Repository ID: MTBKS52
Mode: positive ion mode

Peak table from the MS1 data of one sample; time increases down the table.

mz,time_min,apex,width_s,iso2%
516.450,15.53,1.3e1,4,-
102.128,15.53,1.1e1,7,-
634.638,15.54,4.5e1,7,-
494.475,15.54,2.3e1,13,-
562.540,15.55,3.9e1,4,-
644.609,15.55,2.7e1,4,-
635.630,15.55,2.2e1,5,-
704.714,15.55,2.1e1,7,-
645.631,15.55,1.6e1,7,-
721.698,15.55,1.2e1,5,-
608.611,15.56,4.3e1,6,-
565.557,15.56,2.7e1,6,-
508.495,15.56,2.2e1,3,-
612.556,15.56,1.7e1,6,-
702.705,15.56,1.4e1,5,-
273.174,15.56,1.3e1,5,-
658.642,15.57,3.3e1,4,-
165.997,15.57,3.2e1,12,-
584.605,15.57,3.0e1,6,-
619.599,15.57,2.6e1,7,-
674.662,15.57,2.6e1,9,-
631.597,15.57,2.1e1,6,-
527.548,15.57,2.1e1,7,-
546.520,15.57,2.1e1,5,-
103.959,15.57,1.8e1,7,-
718.733,15.57,1.1e1,3,-
302.910,15.57,1.0e1,8,-
634.628,15.58,4.3e1,10,-
540.558,15.58,4.2e1,16,-
758.572,15.58,2.4e1,4,-
687.682,15.58,1.2e1,4,-
691.706,15.58,1.2e1,4,-
537.523,15.58,2.8e1,7,-
241.896,15.58,2.3e1,4,-
686.670,15.58,1.5e1,7,-
730.721,15.58,1.5e1,7,-
286.907,15.58,1.3e1,6,-
115.968,15.59,3.3e1,19,-
482.467,15.59,2.2e1,5,-
677.673,15.59,2.1e1,7,-
101.967,15.59,1.1e1,3,-
636.641,15.60,4.3e1,3,-
526.534,15.60,4.2e1,7,-
662.660,15.60,3.5e1,14,-
751.530,15.60,1.0e1,5,-
656.614,15.61,2.0e1,3,-
647.620,15.61,1.9e1,6,-
694.716,15.61,1.8e1,7,-
511.494,15.61,1.7e1,4,-
286.907,15.61,1.3e1,6,-
548.529,15.62,4.4e1,11,-
638.662,15.62,3.4e1,6,-
624.644,15.62,3.2e1,7,-
577.554,15.62,2.9e1,4,-
623.626,15.62,2.8e1,6,-
639.659,15.62,2.4e1,5,-
648.652,15.63,4.6e1,14,-
588.560,15.63,4.4e1,4,-
646.639,15.63,3.4e1,15,-
565.544,15.63,2.8e1,4,-
539.532,15.63,2.8e1,5,-
631.614,15.63,1.7e1,8,-
244.893,15.63,1.4e1,5,-
313.912,15.63,1.3e1,4,-
457.352,15.63,1.1e1,5,-
141.002,15.64,4.7e1,3,-
610.638,15.64,4.7e1,4,-
223.996,15.64,4.1e1,11,-
526.542,15.64,3.4e1,7,-
609.629,15.64,2.9e1,4,-
628.588,15.64,2.9e1,12,-
676.678,15.64,2.9e1,4,-
572.504,15.64,2.5e1,3,-
525.524,15.64,2.5e1,9,-
113.968,15.64,2.2e1,3,-
138.982,15.64,2.0e1,2,-
484.402,15.64,1.9e1,4,-
696.648,15.64,1.4e1,6,-
638.651,15.64,4.3e1,3,-
621.627,15.64,2.5e1,5,-
716.703,15.64,2.4e1,8,-
690.697,15.64,2.2e1,8,-
963.601,15.64,2.0e1,6,-
453.789,15.64,2.0e1,8,-
570.592,15.64,2.0e1,3,-
684.626,15.64,1.7e1,5,-
521.495,15.64,1.5e1,5,-
102.099,15.64,1.1e1,5,-
652.683,15.65,2.9e1,6,-
480.452,15.65,2.1e1,3,-
484.499,15.65,1.9e1,7,-
608.622,15.66,5.0e1,10,-
524.525,15.66,4.0e1,7,-
563.539,15.66,3.3e1,9,-
553.567,15.66,2.5e1,6,-
532.500,15.66,2.0e1,4,-
103.961,15.66,1.9e1,6,-
615.584,15.66,1.9e1,6,-
470.470,15.66,1.8e1,6,-
544.498,15.66,1.8e1,6,-
521.484,15.66,1.7e1,3,-
492.461,15.66,1.5e1,5,-
554.572,15.67,5.0e1,10,-
568.585,15.67,4.7e1,9,-
582.599,15.67,4.1e1,15,-
581.586,15.67,3.2e1,5,-
614.566,15.67,3.0e1,10,-
637.408,15.67,2.2e1,4,-
698.678,15.67,2.0e1,4,-
497.505,15.67,1.1e1,9,-
487.391,15.67,9.1e0,4,-
630.605,15.68,3.6e1,4,-
571.458,15.68,3.5e1,3,-
510.512,15.68,3.2e1,12,-
579.573,15.68,2.9e1,4,-
146.983,15.68,2.9e1,11,-
182.198,15.68,2.6e1,4,-
357.270,15.68,1.7e1,6,-
663.693,15.68,1.7e1,4,-
335.276,15.68,1.0e1,3,-
165.997,15.69,3.0e1,13,-
142.994,15.69,2.9e1,9,-
561.528,15.69,2.5e1,8,-
694.724,15.69,1.9e1,3,-
558.514,15.69,1.8e1,4,-
700.669,15.69,1.7e1,4,-
675.659,15.69,1.6e1,5,-
422.310,15.69,1.5e1,3,-
499.526,15.69,1.5e1,4,-
683.641,15.69,1.4e1,5,-
117.962,15.69,1.2e1,5,-
496.493,15.69,3.1e1,18,-
546.511,15.69,3.1e1,8,-
556.577,15.69,2.0e1,5,-
429.415,15.69,2.0e1,3,-
928.243,15.69,1.5e1,4,-
380.347,15.69,1.4e1,7,-
514.531,15.69,1.4e1,4,-
486.272,15.70,2.6e1,9,-
633.622,15.70,2.5e1,9,-
706.723,15.70,2.3e1,8,-
429.320,15.70,1.2e1,3,-
550.546,15.71,5.1e1,3,-
562.546,15.71,5.0e1,4,-
540.557,15.71,4.4e1,4,-
610.618,15.71,4.3e1,3,-
634.641,15.71,4.3e1,2,-
600.551,15.71,2.8e1,6,-
498.518,15.71,2.3e1,5,-
645.616,15.71,2.2e1,8,-
525.532,15.71,2.0e1,11,-
663.678,15.71,2.0e1,5,-
598.633,15.71,2.0e1,3,-
714.690,15.71,1.6e1,4,-
112.091,15.71,1.5e1,2,-
940.626,15.71,1.2e1,5,-
182.972,15.72,5.0e1,2,-
593.586,15.72,3.1e1,5,-
656.627,15.72,2.7e1,5,-
690.691,15.72,2.4e1,4,-
629.575,15.72,2.1e1,4,-
953.566,15.72,2.0e1,5,-
486.764,15.72,1.9e1,4,-
113.970,15.72,1.8e1,8,-
636.646,15.73,4.7e1,8,-
524.518,15.73,4.6e1,5,-
637.654,15.73,4.1e1,6,-
593.579,15.73,3.4e1,5,-
520.497,15.73,3.3e1,5,-
102.134,15.73,2.0e1,3,-
286.910,15.73,1.3e1,3,-
486.521,15.73,1.3e1,3,-
565.553,15.74,4.1e1,6,-
537.516,15.74,3.7e1,4,-
603.582,15.74,3.4e1,4,-
678.693,15.74,2.8e1,10,-
245.887,15.74,2.7e1,4,-
686.671,15.74,2.1e1,4,-
659.639,15.74,1.9e1,6,-
599.525,15.74,1.8e1,6,-
718.740,15.74,1.3e1,6,-
710.634,15.74,1.0e1,4,-
284.921,15.75,2.7e1,3,-
688.676,15.75,2.3e1,6,-
487.273,15.75,1.7e1,9,-
585.521,15.75,1.3e1,6,-
872.507,15.75,9.1e0,3,-
638.670,15.75,3.8e1,5,-
579.581,15.75,3.3e1,4,-
934.638,15.75,2.8e1,7,-
547.504,15.75,2.2e1,4,-
511.518,15.75,2.0e1,4,-
503.441,15.75,1.2e1,4,-
456.459,15.75,1.1e1,4,-
586.536,15.76,3.8e1,15,-
660.649,15.76,3.0e1,6,-
556.591,15.76,2.4e1,5,-
666.702,15.76,2.4e1,6,-
165.993,15.76,2.3e1,4,-
158.968,15.76,2.2e1,12,-
726.683,15.76,1.6e1,11,-
518.472,15.76,1.6e1,4,-
391.290,15.76,1.3e1,9,-
534.512,15.77,4.1e1,11,-
567.578,15.77,3.1e1,7,-
138.981,15.77,2.0e1,13,-
643.604,15.77,1.9e1,7,-
646.634,15.78,4.5e1,8,-
146.986,15.78,3.0e1,8,-
521.495,15.78,1.7e1,5,-
638.403,15.78,1.1e1,3,-
674.660,15.79,3.2e1,9,-
676.674,15.79,2.9e1,5,-
656.609,15.79,2.3e1,3,-
705.714,15.79,1.3e1,5,-
560.521,15.80,4.3e1,9,-
632.613,15.80,4.1e1,7,-
572.511,15.80,3.6e1,12,-
186.984,15.80,3.6e1,4,-
385.352,15.80,2.4e1,6,-
453.794,15.80,1.8e1,12,-
101.013,15.80,1.7e1,3,-
383.377,15.80,1.2e1,4,-
554.569,15.80,5.0e1,7,-
574.545,15.80,3.7e1,7,-
508.489,15.80,3.4e1,11,-
595.604,15.80,3.4e1,11,-
614.563,15.80,3.3e1,3,-
563.546,15.80,2.5e1,4,-
101.509,15.80,2.5e1,9,-
523.515,15.80,2.2e1,9,-
765.471,15.80,2.1e1,10,-
730.727,15.80,1.8e1,6,-
500.518,15.80,1.7e1,3,-
693.717,15.80,1.3e1,5,-
393.229,15.80,1.2e1,4,-
616.587,15.81,4.6e1,15,-
672.638,15.81,3.1e1,6,-
484.405,15.81,2.6e1,4,-
631.602,15.81,2.4e1,7,-
396.234,15.81,2.4e1,5,-
710.670,15.81,1.4e1,3,-
618.602,15.82,4.9e1,25,-
540.554,15.82,4.9e1,18,-
600.549,15.82,3.1e1,5,-
182.196,15.82,2.9e1,9,-
595.617,15.82,2.6e1,5,-
339.360,15.82,2.6e1,4,-
714.504,15.82,1.8e1,4,-
704.706,15.82,1.8e1,5,-
136.026,15.82,1.7e1,19,-
712.683,15.82,1.7e1,8,-
492.462,15.82,1.3e1,7,-
102.129,15.82,1.2e1,6,-
608.621,15.83,5.0e1,9,-
662.654,15.83,4.5e1,5,-
556.571,15.83,2.3e1,5,-
696.642,15.83,1.9e1,7,-
142.988,15.83,1.9e1,5,-
103.961,15.83,1.7e1,4,-
804.561,15.83,1.4e1,5,-
526.540,15.84,4.1e1,10,-
635.629,15.84,2.9e1,8,-
339.352,15.84,2.9e1,5,-
141.958,15.84,2.5e1,6,-
407.341,15.84,2.5e1,2,-
514.547,15.84,2.0e1,6,-
413.274,15.84,2.0e1,7,-
481.446,15.84,1.6e1,4,-
527.535,15.84,1.3e1,4,-
141.000,15.85,4.4e1,9,-
609.622,15.85,3.8e1,5,-
401.294,15.85,2.3e1,4,-
702.710,15.85,2.2e1,3,-
584.617,15.85,1.8e1,4,-
641.578,15.85,1.6e1,7,-
103.958,15.85,1.6e1,4,-
113.965,15.85,1.3e1,4,-
478.444,15.85,1.2e1,6,-
567.572,15.86,3.6e1,6,-
644.622,15.86,3.6e1,21,-
680.698,15.86,2.7e1,4,-
571.484,15.86,2.7e1,6,-
596.608,15.86,4.4e1,5,-
664.667,15.86,4.0e1,6,-
687.675,15.86,1.3e1,3,-
630.602,15.87,3.8e1,7,-
553.550,15.87,3.6e1,10,-
284.916,15.87,3.0e1,11,-
658.627,15.87,2.5e1,3,-
170.104,15.87,1.4e1,4,-
624.645,15.88,4.2e1,10,-
603.575,15.88,3.1e1,3,-
569.585,15.88,2.4e1,11,-
645.625,15.88,2.1e1,7,-
671.640,15.88,2.0e1,6,-
101.013,15.88,1.5e1,9,-
484.414,15.88,1.4e1,5,-
494.475,15.89,2.2e1,5,-
558.506,15.89,1.9e1,3,-
635.636,15.90,3.6e1,9,-
577.551,15.90,3.5e1,7,-
563.536,15.90,2.6e1,3,-
549.525,15.90,2.3e1,4,-
706.711,15.90,2.1e1,11,-
672.649,15.91,3.0e1,3,-
551.537,15.91,2.6e1,5,-
556.579,15.91,2.5e1,5,-
498.514,15.91,1.8e1,6,-
728.690,15.91,1.2e1,5,-
243.894,15.91,4.7e1,6,-
602.565,15.91,3.8e1,6,-
619.605,15.91,3.3e1,4,-
605.594,15.91,2.9e1,4,-
520.498,15.91,2.6e1,12,-
677.688,15.91,2.3e1,4,-
684.646,15.91,2.3e1,5,-
583.591,15.92,3.3e1,4,-
537.520,15.92,3.2e1,3,-
482.468,15.92,3.0e1,6,-
652.665,15.92,2.7e1,3,-
532.495,15.92,2.6e1,11,-
702.696,15.92,2.6e1,4,-
765.505,15.92,2.6e1,3,-
103.963,15.92,2.3e1,6,-
626.665,15.92,2.2e1,6,-
101.510,15.92,1.6e1,12,-
707.504,15.92,1.1e1,4,-
553.563,15.93,3.3e1,5,-
575.541,15.93,3.2e1,15,-
633.616,15.93,3.1e1,3,-
508.494,15.93,3.1e1,4,-
688.671,15.93,2.9e1,8,-
653.696,15.93,1.9e1,9,-
526.427,15.93,1.9e1,10,-
679.699,15.93,1.4e1,8,-
397.292,15.93,1.2e1,3,-
676.686,15.94,3.5e1,11,-
546.504,15.94,3.0e1,4,-
617.581,15.94,2.7e1,10,-
496.490,15.94,2.6e1,4,-
658.644,15.94,2.6e1,4,-
245.886,15.94,2.1e1,4,-
682.651,15.94,2.0e1,3,-
607.605,15.95,4.3e1,14,-
605.585,15.95,3.8e1,11,-
674.652,15.95,3.5e1,4,-
357.265,15.95,3.2e1,3,-
573.508,15.95,2.6e1,6,-
541.550,15.95,2.4e1,3,-
712.665,15.95,2.0e1,3,-
115.965,15.95,1.7e1,5,-
609.619,15.96,3.5e1,3,-
813.519,15.96,2.4e1,4,-
601.556,15.96,2.1e1,5,-
673.642,15.96,2.0e1,3,-
241.891,15.96,1.5e1,6,-
336.321,15.96,1.1e1,5,-
604.581,15.97,5.0e1,6,-
588.557,15.97,4.3e1,6,-
595.603,15.97,3.4e1,5,-
575.533,15.97,3.2e1,6,-
539.541,15.97,3.0e1,26,-
384.363,15.97,2.7e1,7,-
511.512,15.97,2.1e1,4,-
528.565,15.97,2.0e1,5,-
730.733,15.97,1.4e1,9,-
507.478,15.97,1.4e1,5,-
494.836,15.97,1.2e1,6,-
581.586,15.97,3.8e1,5,-
649.646,15.97,3.1e1,11,-
572.524,15.97,2.7e1,5,-
643.614,15.97,2.3e1,8,-
584.625,15.97,2.1e1,7,-
641.571,15.97,2.1e1,6,-
395.232,15.97,2.0e1,3,-
524.529,15.98,3.8e1,5,-
182.973,15.98,3.7e1,6,-
593.596,15.98,3.5e1,6,-
577.560,15.98,2.6e1,2,-
509.491,15.98,2.5e1,7,-
102.090,15.98,2.1e1,6,-
619.595,15.99,3.3e1,5,-
572.511,15.99,3.0e1,7,-
563.552,15.99,3.0e1,6,-
508.482,15.99,2.6e1,3,-
542.451,15.99,1.0e1,3,-
648.647,16.00,4.8e1,18,-
782.589,16.00,4.2e1,8,-
658.635,16.00,3.9e1,4,-
537.527,16.00,3.3e1,7,-
526.549,16.00,3.0e1,4,-
629.582,16.00,2.3e1,8,-
689.690,16.00,2.1e1,4,-
585.514,16.00,1.3e1,5,-
548.526,16.01,4.6e1,9,-
704.714,16.01,2.7e1,4,-
610.635,16.02,4.6e1,6,-
571.493,16.02,2.9e1,5,-
224.000,16.02,2.5e1,3,-
